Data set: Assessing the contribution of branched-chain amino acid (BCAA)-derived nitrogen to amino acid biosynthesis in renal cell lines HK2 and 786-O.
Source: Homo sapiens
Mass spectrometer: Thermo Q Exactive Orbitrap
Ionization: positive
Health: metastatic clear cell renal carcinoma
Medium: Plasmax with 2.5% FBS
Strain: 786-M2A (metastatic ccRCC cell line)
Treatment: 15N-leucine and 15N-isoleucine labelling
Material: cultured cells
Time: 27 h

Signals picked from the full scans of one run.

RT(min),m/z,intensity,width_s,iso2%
6.02,86.096,1.8e5,8,-
6.02,97.039,1.6e5,11,-
6.02,104.107,1.2e5,9,-
6.02,155.106,1.1e5,14,-
6.02,109.076,1.0e5,5,-
6.02,273.040,9.3e4,11,-
6.04,184.081,9.1e4,10,-
6.06,98.984,4.9e5,10,-
6.08,506.346,1.3e5,21,-
6.10,192.074,1.9e5,16,-
6.10,220.182,1.8e5,97,-
6.10,80.049,1.6e5,38,-
6.10,253.969,1.4e5,8,-
6.14,443.073,1.9e5,14,-
6.14,498.279,1.6e5,20,-
6.17,117.063,4.3e5,10,-
6.17,117.060,3.0e5,21,-
6.17,483.408,1.8e5,5,-
6.19,355.205,2.6e5,19,-
6.19,89.059,2.0e5,6,-
6.19,108.081,1.9e5,31,-
6.21,117.054,3.6e5,26,-
6.23,309.147,1.2e6,21,-
6.23,114.128,2.5e5,20,-
6.23,115.969,2.4e5,21,-
6.25,117.033,1.9e5,22,-
6.25,277.948,1.1e5,31,-
6.27,442.070,8.3e5,27,-
6.27,98.060,3.8e5,14,-
6.27,90.091,3.1e5,10,-
6.27,446.065,2.9e5,12,-
6.27,614.482,9.3e4,9,-
6.27,91.988,9.0e4,15,-
6.29,444.068,6.9e5,26,-
6.29,119.072,4.3e5,20,-
6.29,232.130,3.8e5,14,-
6.29,98.984,3.6e5,7,-
6.29,368.166,2.3e5,9,-
6.29,87.044,2.2e5,15,-
6.31,272.024,1.2e5,23,-
